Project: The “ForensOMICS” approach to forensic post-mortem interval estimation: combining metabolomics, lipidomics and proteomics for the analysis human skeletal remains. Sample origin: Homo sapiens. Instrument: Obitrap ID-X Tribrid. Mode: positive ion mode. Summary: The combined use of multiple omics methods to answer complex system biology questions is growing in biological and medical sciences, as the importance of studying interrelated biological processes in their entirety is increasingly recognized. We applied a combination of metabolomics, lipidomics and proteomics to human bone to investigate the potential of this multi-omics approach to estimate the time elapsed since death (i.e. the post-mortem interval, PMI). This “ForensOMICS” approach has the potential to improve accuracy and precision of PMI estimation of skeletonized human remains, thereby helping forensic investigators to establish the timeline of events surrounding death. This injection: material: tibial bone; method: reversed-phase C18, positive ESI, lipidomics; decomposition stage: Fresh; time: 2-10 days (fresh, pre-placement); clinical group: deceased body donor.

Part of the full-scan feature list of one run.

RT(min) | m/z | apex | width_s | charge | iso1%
8.72 | 622.1044 | 4.4e5 | 28 | - | -
8.72 | 576.4107 | 4.2e5 | 17 | - | -
8.72 | 510.4363 | 4.2e5 | 15 | - | -
8.72 | 1002.8292 | 4.1e5 | 17 | - | -
8.72 | 788.6727 | 4.0e5 | 2 | - | -
8.72 | 791.5926 | 3.9e5 | 9 | - | -
8.72 | 855.7080 | 3.8e5 | 6 | - | -
8.72 | 585.4763 | 3.7e5 | 8 | - | -
8.72 | 771.0507 | 3.7e5 | 20 | - | -
8.72 | 364.3424 | 3.6e5 | 17 | - | -
8.72 | 585.4402 | 3.3e5 | 5 | - | -
8.72 | 684.5618 | 3.3e5 | 12 | - | -
8.73 | 965.7077 | 6.3e5 | 19 | 1 | 74
8.73 | 914.7077 | 5.4e5 | 22 | - | -
8.73 | 926.7107 | 4.6e5 | 24 | - | -
8.73 | 788.6072 | 4.1e5 | 10 | - | -
8.73 | 881.6847 | 3.2e5 | 3 | - | -
8.75 | 941.7037 | 5.8e5 | 33 | - | -
8.75 | 532.3848 | 4.3e5 | 89 | - | -
8.75 | 638.9724 | 3.4e5 | 5 | - | -
8.76 | 797.6684 | 1.6e6 | 7 | - | -
8.76 | 961.8243 | 6.7e5 | 9 | - | -
8.77 | 751.6271 | 9.2e5 | 12 | - | -
8.77 | 801.6211 | 5.7e5 | 7 | - | -
8.77 | 854.7044 | 5.3e5 | 12 | - | -
8.77 | 837.6978 | 3.8e5 | 16 | - | -
8.77 | 1017.8136 | 3.5e5 | 14 | - | -
8.77 | 908.7532 | 3.5e5 | 4 | - | -
8.77 | 629.5046 | 3.3e5 | 4 | - | -
8.79 | 558.5241 | 4.8e5 | 4 | - | -
8.79 | 922.6750 | 4.1e5 | 11 | - | -
8.80 | 554.0593 | 3.3e5 | 9 | - | -
8.81 | 621.7699 | 4.9e5 | 25 | - | -
8.81 | 578.4131 | 3.9e5 | 11 | - | -
8.83 | 600.5347 | 1.2e6 | 5 | 1 | 40
8.83 | 624.5557 | 9.0e5 | 8 | - | -
8.83 | 947.6917 | 6.1e5 | 7 | - | -
8.83 | 572.5035 | 3.5e5 | 5 | - | -
8.84 | 846.6804 | 1.9e6 | 6 | 1 | 61
8.84 | 568.5659 | 1.1e6 | 5 | 1 | 58
8.84 | 369.3521 | 1.0e6 | 7 | 1 | 35
8.84 | 860.6979 | 6.1e5 | 8 | 1 | 65
8.84 | 646.6122 | 3.3e5 | 6 | - | -
8.85 | 773.6221 | 3.5e5 | 6 | - | -
8.86 | 565.5663 | 1.8e6 | 5 | 1 | 41
8.86 | 610.6241 | 1.2e6 | 4 | 1 | 53
8.86 | 586.5190 | 4.8e5 | 4 | - | -
8.86 | 568.4008 | 4.6e5 | 18 | - | -
8.86 | 865.5951 | 4.5e5 | 6 | - | -
8.87 | 844.7017 | 1.1e6 | 16 | - | -
8.87 | 816.6707 | 1.1e6 | 5 | - | -
8.87 | 743.5794 | 8.9e5 | 9 | 1 | 69
8.87 | 742.6191 | 7.4e5 | 7 | 1 | 45
8.87 | 882.7203 | 4.8e5 | 6 | - | -
8.87 | 962.8348 | 4.2e5 | 4 | - | -
8.87 | 664.5506 | 3.3e5 | 4 | - | -
8.88 | 958.8044 | 1.8e6 | 17 | 1 | 71
8.88 | 830.6855 | 1.6e6 | 7 | - | -
8.88 | 979.8341 | 1.1e6 | 15 | - | -
8.88 | 968.7520 | 1.1e6 | 9 | - | -
8.88 | 696.5769 | 8.0e5 | 11 | - | -
8.88 | 844.0839 | 7.1e5 | 7 | - | -
8.88 | 940.7230 | 6.9e5 | 7 | - | -
8.88 | 952.7676 | 6.4e5 | 15 | - | -
8.88 | 827.6359 | 6.2e5 | 15 | - | -
8.88 | 801.6831 | 5.3e5 | 3 | - | -
8.88 | 550.4186 | 4.6e5 | 25 | - | -
8.88 | 638.9733 | 4.4e5 | 5 | - | -
8.88 | 524.3746 | 4.4e5 | 13 | - | -
8.88 | 541.4497 | 4.3e5 | 3 | - | -
8.88 | 1030.7891 | 4.1e5 | 31 | - | -
8.88 | 757.6367 | 4.0e5 | 3 | - | -
8.88 | 995.7649 | 3.9e5 | 21 | - | -
8.88 | 629.4676 | 3.9e5 | 24 | - | -
8.88 | 421.3528 | 3.6e5 | 16 | - | -
8.88 | 497.4245 | 3.6e5 | 22 | - | -
8.88 | 1007.7910 | 3.1e5 | 6 | - | -
8.89 | 898.7161 | 6.1e5 | 12 | - | -
8.90 | 793.0633 | 3.3e5 | 11 | - | -
8.91 | 946.7176 | 1.9e6 | 5 | 1 | 60
8.91 | 802.6550 | 1.6e6 | 9 | - | -
8.91 | 769.6370 | 1.3e6 | 5 | - | -
8.91 | 1124.8227 | 9.3e5 | 40 | - | -
8.91 | 795.6853 | 4.4e5 | 8 | - | -
8.91 | 857.7028 | 4.4e5 | 12 | - | -
8.91 | 1022.7855 | 4.1e5 | 23 | - | -
8.91 | 682.9988 | 4.0e5 | 9 | - | -
8.91 | 1024.8162 | 3.9e5 | 7 | - | -
8.91 | 1009.7426 | 3.9e5 | 3 | - | -
8.91 | 1007.8313 | 3.8e5 | 9 | - | -
8.91 | 1097.7949 | 3.8e5 | 13 | - | -
8.91 | 788.6075 | 3.3e5 | 7 | - | -
8.91 | 922.6676 | 3.2e5 | 5 | - | -
8.91 | 510.4001 | 3.1e5 | 7 | - | -
8.92 | 769.5943 | 1.4e6 | 10 | 1 | 53
8.92 | 688.5869 | 1.0e6 | 5 | 1 | 47
8.92 | 810.6801 | 9.5e5 | 6 | - | -
8.92 | 845.7044 | 7.0e5 | 11 | - | -
8.92 | 838.7121 | 5.0e5 | 5 | - | -
8.92 | 726.6242 | 5.0e5 | 11 | - | -
8.92 | 622.4394 | 3.1e5 | 4 | - | -
8.94 | 853.6503 | 4.4e5 | 19 | - | -
8.95 | 924.7303 | 8.9e5 | 11 | - | -
8.95 | 426.3197 | 5.2e5 | 4 | 2 | 60
8.95 | 950.7143 | 4.1e5 | 18 | - | -
8.95 | 855.6661 | 3.7e5 | 8 | - | -
8.95 | 897.6354 | 3.1e5 | 3 | - | -
8.96 | 758.2209 | 8.7e5 | 5 | 1 | 74
8.96 | 954.7473 | 5.6e5 | 3 | - | -
8.96 | 580.5652 | 5.5e5 | 4 | - | -
8.96 | 1184.8442 | 5.4e5 | 17 | - | -
8.96 | 722.5928 | 4.5e5 | 14 | - | -
8.96 | 903.6550 | 4.4e5 | 3 | - | -
8.96 | 1020.7687 | 4.3e5 | 7 | - | -
8.96 | 952.7322 | 4.0e5 | 2 | - | -
8.98 | 549.0622 | 4.7e5 | 3 | - | -
8.98 | 851.6374 | 3.6e5 | 4 | - | -
8.98 | 771.6054 | 3.4e5 | 8 | - | -
8.98 | 884.7530 | 3.3e5 | 15 | - | -
8.99 | 711.5958 | 6.5e5 | 11 | - | -
8.99 | 744.6346 | 5.2e5 | 4 | - | -
8.99 | 760.2198 | 4.8e5 | 4 | - | -
8.99 | 886.7179 | 3.4e5 | 7 | - | -
8.99 | 795.6097 | 1.3e6 | 7 | - | -
8.99 | 910.7690 | 9.4e5 | 11 | 1 | 45
8.99 | 632.5971 | 3.9e5 | 3 | - | -
8.99 | 976.7351 | 3.4e5 | 4 | - | -
8.99 | 959.7335 | 3.1e5 | 9 | - | -
9.00 | 839.6992 | 1.2e6 | 5 | - | -
9.00 | 728.6393 | 1.0e6 | 5 | 1 | 43
9.00 | 1053.7687 | 3.5e5 | 11 | - | -
9.00 | 568.4005 | 3.3e5 | 2 | - | -
9.01 | 829.6740 | 5.5e5 | 6 | - | -
9.01 | 978.7898 | 4.9e5 | 11 | - | -
9.02 | 721.5739 | 3.3e5 | 6 | - | -
9.03 | 853.6933 | 5.7e5 | 15 | - | -
9.03 | 881.6816 | 5.2e5 | 10 | - | -
9.03 | 744.6472 | 4.8e5 | 7 | - | -
9.04 | 736.6083 | 1.9e6 | 11 | 1 | 50
9.04 | 914.7620 | 1.0e6 | 17 | 1 | 55
9.04 | 762.6244 | 8.8e5 | 11 | - | -
9.04 | 741.6417 | 6.1e5 | 11 | - | -
9.04 | 796.6143 | 6.0e5 | 9 | 1 | 54
9.04 | 1032.8424 | 5.5e5 | 10 | - | -
9.04 | 761.5884 | 5.3e5 | 5 | - | -
9.04 | 958.7328 | 4.1e5 | 18 | - | -
9.04 | 857.7033 | 3.3e5 | 7 | - | -
9.05 | 710.5923 | 1.5e6 | 10 | - | -
9.05 | 571.4604 | 1.4e6 | 142 | 1 | 18
9.05 | 1168.8487 | 1.1e6 | 10 | - | -
9.05 | 498.4305 | 8.3e5 | 3 | - | -
9.05 | 882.7357 | 7.7e5 | 16 | 1 | 67
9.05 | 505.8913 | 7.6e5 | 3 | - | -
9.05 | 908.7483 | 5.5e5 | 5 | - | -
9.05 | 964.7144 | 5.4e5 | 15 | - | -
9.05 | 725.6116 | 4.9e5 | 7 | - | -
9.05 | 822.5727 | 4.4e5 | 20 | - | -
9.05 | 622.4399 | 3.9e5 | 4 | - | -
9.05 | 510.4361 | 3.5e5 | 7 | - | -
9.05 | 488.3588 | 3.3e5 | 10 | - | -
9.05 | 629.5023 | 3.2e5 | 8 | - | -
9.05 | 585.4765 | 3.2e5 | 8 | - | -
9.06 | 788.6064 | 1.2e6 | 5 | - | -
9.06 | 943.7917 | 3.8e5 | 9 | - | -
9.06 | 452.3221 | 3.1e5 | 9 | - | -
9.07 | 808.7010 | 1.2e6 | 3 | 1 | 58
9.07 | 726.6239 | 6.0e5 | 10 | - | -
9.07 | 1033.8455 | 5.4e5 | 10 | - | -
9.07 | 1008.8036 | 4.7e5 | 13 | - | -
9.07 | 534.0521 | 4.0e5 | 28 | - | -
9.07 | 876.6594 | 3.7e5 | 14 | - | -
9.07 | 801.6197 | 3.4e5 | 9 | - | -
9.11 | 1004.8110 | 1.4e6 | 16 | 1 | 53
9.11 | 1015.7985 | 6.4e5 | 8 | - | -
9.11 | 763.6281 | 5.3e5 | 9 | - | -
9.11 | 1186.0171 | 4.1e5 | 3 | - | -
9.11 | 786.6290 | 4.0e5 | 5 | - | -
9.11 | 591.4962 | 4.0e5 | 2 | - | -
9.11 | 984.7986 | 3.9e5 | 5 | - | -
9.12 | 962.8061 | 1.1e6 | 9 | 1 | 70
9.12 | 750.6241 | 1.0e6 | 10 | - | -
9.12 | 821.5693 | 8.1e5 | 19 | - | -
9.12 | 756.5339 | 7.3e5 | 11 | - | -
9.12 | 586.5403 | 6.1e5 | 5 | - | -
9.12 | 1096.7916 | 5.8e5 | 20 | - | -
9.12 | 901.6243 | 5.8e5 | 20 | - | -
9.12 | 954.8235 | 5.2e5 | 3 | - | -
9.12 | 475.4146 | 4.7e5 | 3 | - | -
9.12 | 888.1108 | 4.0e5 | 9 | - | -
9.12 | 633.4853 | 3.7e5 | 4 | - | -
9.13 | 816.6727 | 2.0e6 | 6 | 1 | 61
9.13 | 986.7642 | 1.1e6 | 56 | - | -
9.13 | 854.7048 | 1.0e6 | 15 | 1 | 50
9.13 | 595.5294 | 8.2e5 | 6 | 1 | 56
9.13 | 936.7875 | 8.2e5 | 11 | 1 | 73
9.13 | 712.6074 | 6.8e5 | 6 | - | -
9.13 | 878.6400 | 6.6e5 | 24 | - | -
9.13 | 614.4479 | 5.6e5 | 30 | - | -
9.13 | 761.5884 | 5.2e5 | 5 | - | -
9.13 | 679.4819 | 4.3e5 | 6 | - | -
9.13 | 620.4369 | 3.6e5 | 31 | - | -
9.13 | 541.4501 | 3.3e5 | 14 | - | -
9.13 | 965.7137 | 3.2e5 | 5 | - | -
9.14 | 907.6983 | 7.9e5 | 9 | 1 | 70
9.14 | 1081.8001 | 7.0e5 | 12 | - | -
9.14 | 864.6880 | 4.0e5 | 6 | - | -
9.14 | 660.9863 | 3.7e5 | 3 | - | -
9.14 | 1018.8236 | 3.6e5 | 10 | - | -
9.14 | 1141.8214 | 3.4e5 | 3 | - | -
9.14 | 861.6692 | 3.2e5 | 5 | - | -
9.15 | 988.8179 | 1.7e6 | 11 | - | -
9.15 | 879.6105 | 1.0e6 | 11 | 2 | 93
9.15 | 992.7447 | 1.0e6 | 11 | - | -
9.15 | 1168.8489 | 8.5e5 | 15 | - | -
9.15 | 983.7958 | 7.8e5 | 19 | - | -
9.15 | 946.1525 | 6.8e5 | 11 | - | -
9.15 | 526.3948 | 6.4e5 | 28 | - | -
9.15 | 749.0379 | 6.4e5 | 17 | - | -
9.15 | 727.0248 | 6.1e5 | 25 | - | -
9.15 | 819.6313 | 5.8e5 | 7 | - | -
9.15 | 789.6111 | 5.1e5 | 14 | - | -
9.15 | 865.5948 | 4.2e5 | 17 | 2 | 133
9.15 | 646.5763 | 3.9e5 | 5 | - | -
9.15 | 729.6432 | 3.8e5 | 5 | - | -
9.15 | 883.6997 | 3.5e5 | 8 | - | -
9.15 | 421.3532 | 3.1e5 | 14 | - | -
9.16 | 813.5721 | 1.9e6 | 15 | - | -
9.16 | 836.0868 | 1.4e6 | 18 | - | -
9.16 | 843.7070 | 1.1e6 | 6 | - | -
9.16 | 513.4190 | 8.7e5 | 36 | - | -
9.16 | 584.4367 | 8.3e5 | 29 | - | -
9.16 | 902.1258 | 7.3e5 | 9 | - | -
9.16 | 905.6873 | 7.0e5 | 17 | - | -
9.16 | 759.6106 | 6.3e5 | 13 | 1 | 68
9.16 | 881.7226 | 5.1e5 | 10 | - | -
9.16 | 815.0774 | 4.9e5 | 5 | - | -
9.16 | 629.4677 | 4.5e5 | 3 | - | -
9.16 | 964.7137 | 4.4e5 | 23 | - | -
9.16 | 576.4104 | 4.4e5 | 16 | - | -
9.16 | 705.4985 | 3.9e5 | 4 | - | -
9.16 | 1009.7432 | 3.5e5 | 6 | - | -
9.16 | 844.5859 | 3.3e5 | 8 | - | -
9.16 | 777.5435 | 1.6e6 | 14 | - | -
9.16 | 734.5211 | 7.8e5 | 8 | - | -
9.16 | 923.6906 | 6.0e5 | 9 | - | -
9.17 | 621.5448 | 1.7e6 | 6 | 1 | 40
9.17 | 982.7910 | 1.1e6 | 23 | - | -
9.17 | 989.8209 | 1.1e6 | 10 | - | -
9.17 | 557.4449 | 1.1e6 | 25 | - | -
9.17 | 682.9988 | 6.2e5 | 17 | - | -
9.17 | 832.6327 | 4.5e5 | 19 | - | -
9.17 | 1053.7684 | 3.6e5 | 7 | - | -
9.19 | 813.6201 | 1.6e6 | 6 | 1 | 59
9.19 | 785.6253 | 5.4e5 | 16 | - | -
9.20 | 820.6651 | 7.9e5 | 12 | - | -
9.20 | 880.7200 | 7.7e5 | 14 | - | -
9.20 | 698.2545 | 6.5e5 | 4 | 1 | 63
9.20 | 994.7653 | 5.1e5 | 29 | 1 | 68
9.20 | 845.6463 | 5.1e5 | 12 | - | -
9.20 | 466.3741 | 3.9e5 | 63 | - | -
9.20 | 673.4935 | 3.5e5 | 8 | - | -
9.21 | 698.6077 | 1.6e6 | 5 | 1 | 57
9.21 | 998.7997 | 1.6e6 | 40 | - | -
9.21 | 857.5980 | 1.4e6 | 18 | - | -
9.21 | 996.7854 | 9.9e5 | 30 | 1 | 80
9.21 | 792.5623 | 9.8e5 | 13 | 2 | 58
9.21 | 916.7218 | 9.7e5 | 15 | - | -
9.21 | 933.7129 | 9.6e5 | 9 | - | -
9.21 | 1014.7944 | 9.2e5 | 42 | - | -
9.21 | 726.6342 | 9.0e5 | 5 | 1 | 73
9.21 | 712.5093 | 8.3e5 | 10 | - | -
9.21 | 941.7032 | 6.1e5 | 17 | - | -
9.21 | 705.0118 | 5.2e5 | 21 | - | -
9.21 | 876.6601 | 5.0e5 | 14 | - | -
9.21 | 923.6367 | 4.8e5 | 15 | 2 | 114
9.21 | 977.7428 | 3.6e5 | 8 | - | -
9.21 | 945.6501 | 3.5e5 | 8 | - | -
9.21 | 554.0594 | 3.3e5 | 5 | - | -
9.22 | 971.7669 | 1.6e6 | 26 | - | -
9.22 | 942.7875 | 1.2e6 | 17 | - | -
9.22 | 800.0586 | 1.1e6 | 11 | - | -
9.22 | 995.8299 | 9.8e5 | 7 | - | -
9.22 | 987.7665 | 6.7e5 | 8 | - | -
9.22 | 1140.8180 | 6.2e5 | 16 | - | -
9.22 | 1022.8195 | 5.5e5 | 18 | - | -
9.22 | 771.0508 | 4.8e5 | 24 | - | -
9.22 | 1025.8281 | 4.1e5 | 10 | - | -
9.22 | 791.5921 | 4.1e5 | 26 | - | -
9.22 | 554.4261 | 3.2e5 | 14 | - | -
9.23 | 834.6807 | 1.7e6 | 16 | 1 | 63
9.23 | 776.6394 | 1.5e6 | 5 | 1 | 60
9.23 | 967.7183 | 1.0e6 | 6 | - | -
9.23 | 931.6970 | 7.6e5 | 5 | - | -
9.23 | 943.7262 | 7.2e5 | 19 | - | -
9.23 | 744.6499 | 3.4e5 | 3 | - | -
9.23 | 869.6846 | 3.2e5 | 3 | - | -
9.24 | 785.6658 | 1.3e6 | 11 | 1 | 28
9.24 | 870.7259 | 1.1e6 | 13 | 1 | 69
9.25 | 999.8031 | 1.2e6 | 11 | - | -
9.25 | 993.8143 | 1.2e6 | 16 | - | -
9.25 | 890.7430 | 7.2e5 | 18 | - | -
9.25 | 1016.8511 | 5.9e5 | 11 | - | -
9.25 | 800.5600 | 5.5e5 | 20 | - | -
9.25 | 1024.8248 | 5.1e5 | 15 | - | -
9.25 | 816.6377 | 4.8e5 | 26 | - | -
9.25 | 1008.8009 | 4.1e5 | 4 | - | -
9.25 | 865.7305 | 4.0e5 | 17 | - | -
9.25 | 899.6941 | 3.9e5 | 16 | - | -
9.25 | 883.7406 | 3.6e5 | 6 | - | -
9.25 | 1003.8344 | 3.6e5 | 13 | - | -
9.25 | 1026.8332 | 3.6e5 | 11 | - | -
9.26 | 802.6543 | 2.0e6 | 4 | 1 | 65
9.26 | 862.7117 | 1.3e6 | 14 | 1 | 60
9.26 | 913.7540 | 9.0e5 | 25 | - | -
9.26 | 917.7238 | 5.5e5 | 14 | - | -
9.26 | 534.0526 | 5.3e5 | 8 | - | -
9.26 | 1018.8243 | 4.9e5 | 15 | - | -
9.26 | 873.6783 | 4.8e5 | 8 | - | -
9.26 | 864.6240 | 3.1e5 | 7 | - | -
9.28 | 827.7000 | 1.7e6 | 6 | 1 | 65
9.28 | 578.5862 | 1.5e6 | 4 | 1 | 40
9.28 | 754.6178 | 7.6e5 | 5 | 1 | 75
9.28 | 592.4192 | 6.9e5 | 13 | - | -
9.28 | 996.8389 | 4.4e5 | 7 | - | -
9.28 | 1017.8532 | 4.2e5 | 8 | - | -
9.29 | 512.4463 | 7.5e5 | 4 | - | -
9.29 | 891.7467 | 4.4e5 | 17 | - | -
9.30 | 622.1046 | 4.7e5 | 13 | - | -
9.30 | 1017.8105 | 4.3e5 | 11 | - | -
9.30 | 568.4008 | 4.0e5 | 22 | - | -
9.30 | 616.5634 | 3.8e5 | 5 | - | -
9.30 | 969.7363 | 8.4e5 | 19 | - | -
9.30 | 578.4129 | 4.0e5 | 4 | - | -
9.32 | 668.5950 | 9.2e5 | 5 | - | -
9.32 | 691.6708 | 6.8e5 | 4 | 1 | 54
9.32 | 1136.8016 | 6.5e5 | 5 | 1 | 70
9.32 | 607.0947 | 4.4e5 | 8 | - | -
9.32 | 597.7515 | 4.0e5 | 4 | - | -
9.33 | 823.6751 | 7.3e5 | 7 | - | -
9.34 | 623.6132 | 3.2e5 | 2 | - | -
9.35 | 1016.8078 | 7.9e5 | 21 | - | -
9.35 | 669.5983 | 4.3e5 | 5 | - | -
9.35 | 977.7444 | 3.9e5 | 14 | - | -
9.35 | 1050.8525 | 3.7e5 | 10 | - | -
9.35 | 1097.7944 | 3.1e5 | 6 | - | -
9.36 | 1001.8182 | 8.0e5 | 43 | - | -
9.36 | 642.5793 | 4.3e5 | 4 | - | -
9.36 | 861.6657 | 4.3e5 | 14 | - | -
9.37 | 856.7023 | 1.9e6 | 6 | 1 | 77
9.37 | 602.5868 | 1.8e6 | 5 | 1 | 52
9.37 | 839.6746 | 5.1e5 | 7 | - | -
9.37 | 932.7020 | 4.5e5 | 15 | - | -
9.37 | 621.7698 | 4.1e5 | 15 | - | -
9.37 | 660.9860 | 4.0e5 | 12 | - | -
9.38 | 787.6686 | 1.4e6 | 3 | 1 | 44
9.38 | 983.8227 | 7.3e5 | 15 | - | -
9.38 | 592.7541 | 6.9e5 | 9 | - | -
9.38 | 548.3931 | 6.5e5 | 10 | - | -
9.38 | 636.5556 | 5.6e5 | 6 | - | -
9.38 | 532.3845 | 3.9e5 | 15 | - | -
9.38 | 1017.8543 | 3.4e5 | 5 | - | -
9.38 | 866.7441 | 3.3e5 | 7 | - | -
9.38 | 783.6103 | 3.1e5 | 9 | - | -
9.39 | 483.3759 | 7.5e5 | 6 | - | -
9.39 | 925.7082 | 7.4e5 | 21 | - | -
9.39 | 378.3585 | 5.1e5 | 23 | - | -
9.39 | 438.3429 | 3.7e5 | 34 | - | -
9.39 | 638.9728 | 3.4e5 | 4 | - | -
9.39 | 364.3424 | 3.4e5 | 9 | - | -
9.39 | 979.7625 | 3.1e5 | 3 | - | -
9.40 | 549.0625 | 3.4e5 | 9 | - | -
9.41 | 829.6527 | 4.9e5 | 10 | - | -
9.41 | 756.6326 | 4.8e5 | 5 | - | -
9.41 | 519.0426 | 4.2e5 | 6 | 3 | 111
9.41 | 745.5933 | 4.0e5 | 9 | - | -
9.41 | 563.7375 | 3.8e5 | 8 | - | -
9.41 | 580.4293 | 3.5e5 | 18 | - | -
9.42 | 826.7094 | 1.7e6 | 10 | - | -
9.43 | 553.7251 | 4.4e5 | 8 | - | -
9.44 | 651.4556 | 3.2e5 | 8 | - | -
9.45 | 1035.8612 | 1.2e6 | 14 | - | -
9.45 | 855.6670 | 1.1e6 | 10 | - | -
9.45 | 668.4819 | 9.0e5 | 6 | - | -
9.45 | 770.6769 | 6.0e5 | 8 | - | -
9.45 | 491.3743 | 5.7e5 | 21 | 2 | 56
9.45 | 857.6802 | 5.1e5 | 9 | - | -
9.45 | 889.7326 | 4.2e5 | 6 | - | -
9.45 | 959.7496 | 3.9e5 | 10 | - | -
9.45 | 823.6400 | 3.9e5 | 6 | - | -
9.45 | 593.0882 | 3.9e5 | 6 | - | -
9.45 | 773.6655 | 3.3e5 | 12 | - | -
9.45 | 775.6430 | 3.3e5 | 3 | - | -
9.46 | 815.0766 | 4.2e5 | 3 | - | -
9.46 | 682.9984 | 3.8e5 | 18 | - | -
9.46 | 813.6571 | 3.6e5 | 4 | - | -
9.46 | 467.3741 | 3.4e5 | 7 | - | -
9.46 | 1026.8327 | 3.3e5 | 12 | - | -
9.46 | 788.6078 | 3.1e5 | 4 | - | -
9.47 | 819.6889 | 1.9e6 | 16 | - | -
9.47 | 952.7584 | 1.4e6 | 7 | 1 | 79
